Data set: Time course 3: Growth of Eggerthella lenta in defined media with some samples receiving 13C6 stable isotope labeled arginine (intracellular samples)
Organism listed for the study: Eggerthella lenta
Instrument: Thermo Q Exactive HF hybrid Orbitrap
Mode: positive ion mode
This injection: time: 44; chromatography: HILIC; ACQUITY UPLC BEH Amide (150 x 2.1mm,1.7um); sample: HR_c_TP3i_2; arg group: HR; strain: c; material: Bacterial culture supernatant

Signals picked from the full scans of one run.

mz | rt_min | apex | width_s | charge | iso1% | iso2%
213.2074 | 7.56 | 4.7e4 | 6 | - | - | -
77.0389 | 7.57 | 4.1e5 | 7 | - | - | -
64.0160 | 7.57 | 1.1e5 | 12 | - | - | -
214.1190 | 7.57 | 9.1e4 | 3 | - | - | -
185.2012 | 7.57 | 4.1e4 | 3 | - | - | -
196.1835 | 7.57 | 4.1e4 | 5 | - | - | -
84.0809 | 7.59 | 1.6e5 | 23 | - | - | -
214.1444 | 7.59 | 1.5e5 | 6 | - | - | -
74.0987 | 7.59 | 1.4e5 | 15 | - | - | -
214.1291 | 7.59 | 6.5e4 | 3 | - | - | -
214.0602 | 7.60 | 6.7e4 | 5 | - | - | -
117.0678 | 7.61 | 1.7e5 | 3 | - | - | -
132.1132 | 7.61 | 9.0e4 | 3 | - | - | -
294.0329 | 7.61 | 6.7e4 | 5 | - | - | -
137.1301 | 7.61 | 4.7e4 | 3 | - | - | -
140.0684 | 7.61 | 4.3e4 | 8 | - | - | -
214.1227 | 7.61 | 4.2e4 | 7 | - | - | -
226.0454 | 7.62 | 2.8e5 | 6 | - | - | -
362.0202 | 7.62 | 1.3e5 | 6 | - | - | -
236.1084 | 7.62 | 9.0e4 | 6 | - | - | -
165.0550 | 7.62 | 8.4e4 | 7 | - | - | -
430.0081 | 7.62 | 4.1e4 | 5 | - | - | -
182.0815 | 7.64 | 6.6e5 | 7 | 1 | 12 | -
116.0652 | 7.64 | 4.0e5 | 3 | - | - | -
116.0473 | 7.64 | 3.1e5 | 4 | - | - | -
214.0308 | 7.64 | 2.0e5 | 6 | - | - | -
214.0672 | 7.64 | 1.5e5 | 21 | - | - | -
74.0846 | 7.64 | 4.0e4 | 16 | - | - | -
116.0651 | 7.65 | 6.9e5 | 5 | - | - | -
116.0918 | 7.65 | 2.4e5 | 3 | - | - | -
136.0759 | 7.65 | 2.0e5 | 13 | 1 | 11 | -
117.0763 | 7.65 | 1.8e5 | 3 | - | - | -
116.0599 | 7.65 | 1.3e5 | 6 | - | - | -
74.0937 | 7.65 | 7.5e4 | 7 | - | - | -
239.1451 | 7.65 | 4.5e4 | 8 | - | - | -
126.0551 | 7.65 | 4.0e4 | 31 | - | - | -
294.9393 | 7.66 | 2.7e5 | 7 | - | - | -
498.9021 | 7.66 | 2.0e5 | 4 | - | - | -
218.1519 | 7.66 | 1.7e5 | 7 | - | - | -
566.8895 | 7.66 | 1.6e5 | 4 | - | - | -
634.8770 | 7.66 | 8.5e4 | 4 | - | - | -
702.8640 | 7.66 | 7.5e4 | 3 | - | - | -
64.0160 | 7.67 | 5.1e5 | 7 | - | - | -
362.9266 | 7.67 | 4.6e5 | 6 | - | - | -
430.9144 | 7.67 | 3.3e5 | 5 | - | - | -
115.7207 | 7.67 | 9.9e4 | 8 | - | - | -
246.1160 | 7.67 | 6.2e4 | 5 | - | - | -
220.1676 | 7.67 | 5.0e4 | 8 | - | - | -
116.0779 | 7.68 | 4.8e5 | 6 | - | - | -
230.0376 | 7.68 | 1.3e5 | 5 | - | - | -
366.0129 | 7.68 | 1.3e5 | 4 | - | - | -
499.9723 | 7.68 | 1.1e5 | 6 | - | - | -
569.9749 | 7.68 | 5.9e4 | 6 | - | - | -
567.9594 | 7.68 | 5.4e4 | 6 | - | - | -
571.0456 | 7.68 | 5.2e4 | 3 | - | - | -
206.1025 | 7.68 | 4.6e4 | 4 | - | - | -
117.0679 | 7.69 | 5.9e5 | 4 | - | - | -
298.0254 | 7.69 | 2.9e5 | 6 | - | - | -
501.9877 | 7.69 | 1.1e5 | 5 | - | - | -
434.0003 | 7.69 | 1.1e5 | 6 | - | - | -
331.1689 | 7.69 | 7.3e4 | 6 | - | - | -
214.1192 | 7.69 | 6.0e4 | 5 | - | - | -
503.0586 | 7.69 | 6.0e4 | 4 | - | - | -
296.0097 | 7.70 | 4.4e5 | 6 | - | - | -
363.9971 | 7.70 | 2.0e5 | 6 | - | - | -
431.9844 | 7.70 | 1.5e5 | 6 | - | - | -
329.1534 | 7.70 | 1.3e5 | 6 | - | - | -
115.7187 | 7.70 | 1.1e5 | 4 | - | - | -
116.4228 | 7.70 | 1.0e5 | 7 | - | - | -
433.0551 | 7.70 | 9.2e4 | 5 | - | - | -
501.0427 | 7.70 | 5.5e4 | 4 | - | - | -
185.1149 | 7.70 | 4.6e4 | 7 | - | - | -
369.0988 | 7.70 | 4.2e4 | 5 | - | - | -
73.0779 | 7.70 | 4.2e4 | 4 | - | - | -
94.0653 | 7.70 | 4.1e4 | 10 | - | - | -
161.0380 | 7.71 | 2.9e5 | 6 | - | - | -
365.0675 | 7.71 | 1.2e5 | 3 | - | - | -
367.0833 | 7.71 | 9.8e4 | 4 | - | - | -
311.2333 | 7.71 | 8.0e4 | 5 | - | - | -
435.0706 | 7.71 | 6.6e4 | 5 | - | - | -
118.0906 | 7.72 | 2.3e5 | 5 | - | - | -
138.0527 | 7.72 | 2.1e5 | 3 | - | - | -
100.1121 | 7.72 | 2.0e5 | 11 | - | - | -
118.0917 | 7.72 | 2.0e5 | 6 | - | - | -
214.1124 | 7.72 | 1.8e5 | 6 | - | - | -
297.0802 | 7.72 | 1.1e5 | 3 | - | - | -
434.1257 | 7.72 | 1.0e5 | 4 | - | - | -
146.1178 | 7.72 | 9.3e4 | 5 | - | - | -
436.1409 | 7.72 | 8.1e4 | 3 | - | - | -
98.0602 | 7.72 | 7.7e4 | 17 | - | - | -
180.0746 | 7.72 | 7.6e4 | 8 | - | - | -
224.1342 | 7.72 | 7.0e4 | 6 | - | - | -
87.0442 | 7.72 | 5.1e4 | 10 | - | - | -
172.1336 | 7.72 | 5.1e4 | 23 | - | - | -
101.0599 | 7.72 | 4.9e4 | 8 | - | - | -
111.0918 | 7.73 | 2.8e5 | 14 | - | - | -
86.0601 | 7.73 | 1.2e5 | 50 | - | - | -
175.1193 | 7.73 | 1.0e5 | 4 | - | - | -
118.0928 | 7.73 | 4.3e4 | 4 | - | - | -
116.0465 | 7.74 | 2.1e5 | 4 | - | - | -
60.0446 | 7.74 | 2.0e5 | 16 | - | - | -
165.0637 | 7.75 | 6.8e4 | 11 | - | - | -
214.0352 | 7.76 | 2.4e5 | 4 | - | - | -
214.0674 | 7.76 | 1.8e5 | 4 | - | - | -
239.9937 | 7.76 | 5.0e4 | 7 | - | - | -
159.1494 | 7.76 | 4.1e4 | 13 | - | - | -
90.0551 | 7.77 | 3.0e5 | 9 | - | - | -
198.1769 | 7.77 | 2.0e5 | 11 | - | - | -
92.0370 | 7.77 | 1.9e5 | 13 | - | - | -
74.0602 | 7.77 | 1.1e5 | 22 | - | - | -
214.0600 | 7.77 | 9.1e4 | 6 | - | - | -
197.1674 | 7.77 | 6.9e4 | 11 | - | - | -
216.9231 | 7.77 | 6.7e4 | 15 | - | - | -
252.0454 | 7.77 | 4.5e4 | 20 | - | - | -
139.1231 | 7.78 | 3.8e5 | 118 | - | - | -
214.1472 | 7.78 | 3.3e5 | 13 | 1 | 11 | -
60.0446 | 7.78 | 2.8e5 | 6 | - | - | -
73.0762 | 7.78 | 1.7e5 | 19 | - | - | -
213.2130 | 7.78 | 1.6e5 | 15 | - | - | -
214.9724 | 7.78 | 1.4e5 | 5 | - | - | -
196.1561 | 7.78 | 8.0e4 | 5 | - | - | -
195.1227 | 7.78 | 7.0e4 | 10 | - | - | -
164.9301 | 7.78 | 6.9e4 | 15 | - | - | -
196.2202 | 7.78 | 6.3e4 | 17 | - | - | -
229.1552 | 7.78 | 6.2e4 | 8 | - | - | -
243.9425 | 7.78 | 6.1e4 | 4 | - | - | -
157.0837 | 7.78 | 5.8e4 | 17 | - | - | -
74.1006 | 7.78 | 5.1e4 | 3 | - | - | -
74.1081 | 7.78 | 5.0e4 | 9 | - | - | -
200.0745 | 7.78 | 4.4e4 | 13 | - | - | -
118.1227 | 7.78 | 4.3e4 | 18 | - | - | -
95.0492 | 7.79 | 2.1e5 | 35 | - | - | -
88.0758 | 7.79 | 1.8e5 | 22 | - | - | -
97.9688 | 7.79 | 8.2e4 | 5 | - | - | -
250.1778 | 7.79 | 7.3e4 | 12 | - | - | -
119.0856 | 7.79 | 5.1e4 | 14 | - | - | -
182.1905 | 7.79 | 4.4e4 | 15 | - | - | -
77.0389 | 7.80 | 6.9e5 | 17 | - | - | -
214.0706 | 7.80 | 3.4e5 | 20 | - | - | -
102.1278 | 7.80 | 2.5e5 | 26 | - | - | -
85.0761 | 7.80 | 1.1e5 | 65 | - | - | -
148.0428 | 7.80 | 7.2e4 | 3 | - | - | -
170.0963 | 7.80 | 7.1e4 | 20 | - | - | -
74.0847 | 7.80 | 4.9e4 | 20 | - | - | -
372.8822 | 7.80 | 4.7e4 | 10 | - | - | -
213.8679 | 7.80 | 4.2e4 | 6 | - | - | -
214.1504 | 7.81 | 1.8e5 | 4 | - | - | -
100.1121 | 7.83 | 1.4e5 | 3 | - | - | -
98.0714 | 7.83 | 1.2e5 | 11 | - | - | -
107.9669 | 7.83 | 9.6e4 | 25 | - | - | -
231.1029 | 7.83 | 6.1e4 | 7 | - | - | -
104.0707 | 7.83 | 3.4e5 | 5 | - | - | -
304.8945 | 7.83 | 1.7e5 | 11 | - | - | -
198.1600 | 7.83 | 4.9e4 | 23 | - | - | -
226.1923 | 7.83 | 4.5e4 | 10 | - | - | -
183.1496 | 7.85 | 5.1e4 | 16 | - | - | -
148.0969 | 7.86 | 4.5e5 | 5 | 1 | 9 | -
92.0370 | 7.86 | 2.0e5 | 8 | - | - | -
100.1122 | 7.86 | 1.8e5 | 22 | - | - | -
218.1528 | 7.86 | 5.2e4 | 4 | - | - | -
233.1220 | 7.86 | 5.1e4 | 21 | - | - | -
95.0492 | 7.87 | 2.1e5 | 9 | - | - | -
133.0853 | 7.87 | 1.6e5 | 3 | - | - | -
162.9071 | 7.87 | 5.3e4 | 14 | - | - | -
168.9198 | 7.87 | 4.0e4 | 20 | - | - | -
80.9479 | 7.87 | 3.9e4 | 16 | - | - | -
144.1133 | 7.87 | 3.9e4 | 13 | - | - | -
60.0558 | 7.88 | 6.6e4 | 25 | - | - | -
119.0855 | 7.88 | 5.3e4 | 6 | - | - | -
171.1855 | 7.89 | 1.2e5 | 5 | - | - | -
198.1961 | 7.89 | 5.8e4 | 10 | - | - | -
158.0348 | 7.89 | 4.1e4 | 11 | - | - | -
77.0389 | 7.90 | 6.1e5 | 5 | - | - | -
214.1122 | 7.90 | 2.2e5 | 20 | - | - | -
214.1439 | 7.90 | 1.9e5 | 10 | - | - | -
105.0449 | 7.90 | 1.7e5 | 18 | 1 | 11 | -
196.1804 | 7.90 | 1.5e5 | 15 | - | - | -
606.3702 | 7.90 | 4.1e4 | 9 | - | - | -
195.1548 | 7.91 | 6.1e5 | 8 | - | - | -
214.0332 | 7.91 | 3.0e5 | 12 | - | - | -
196.1206 | 7.91 | 5.9e4 | 14 | - | - | -
101.1074 | 7.92 | 2.1e5 | 4 | - | - | -
238.9076 | 7.92 | 4.4e4 | 15 | - | - | -
217.0981 | 7.96 | 6.9e4 | 65 | - | - | -
196.1526 | 7.96 | 6.5e4 | 19 | - | - | -
239.1061 | 7.96 | 5.2e4 | 3 | - | - | -
209.9460 | 7.96 | 4.9e4 | 20 | - | - | -
134.0602 | 7.98 | 1.3e5 | 9 | - | - | -
216.0812 | 7.98 | 1.1e5 | 11 | - | - | -
142.9482 | 7.98 | 8.8e4 | 46 | - | - | -
124.0758 | 7.98 | 4.2e4 | 5 | - | - | -
200.0744 | 7.98 | 4.1e4 | 8 | - | - | -
220.1704 | 7.98 | 4.0e4 | 18 | - | - | -
70.0653 | 7.99 | 3.2e5 | 3 | - | - | -
159.0266 | 7.99 | 4.6e4 | 8 | - | - | -
180.1500 | 8.00 | 4.9e4 | 6 | - | - | -
119.0856 | 8.01 | 5.5e4 | 9 | - | - | -
195.1228 | 8.01 | 5.2e4 | 19 | - | - | -
189.1236 | 8.02 | 9.1e4 | 6 | - | - | -
223.1500 | 8.03 | 6.3e5 | 3 | - | - | -
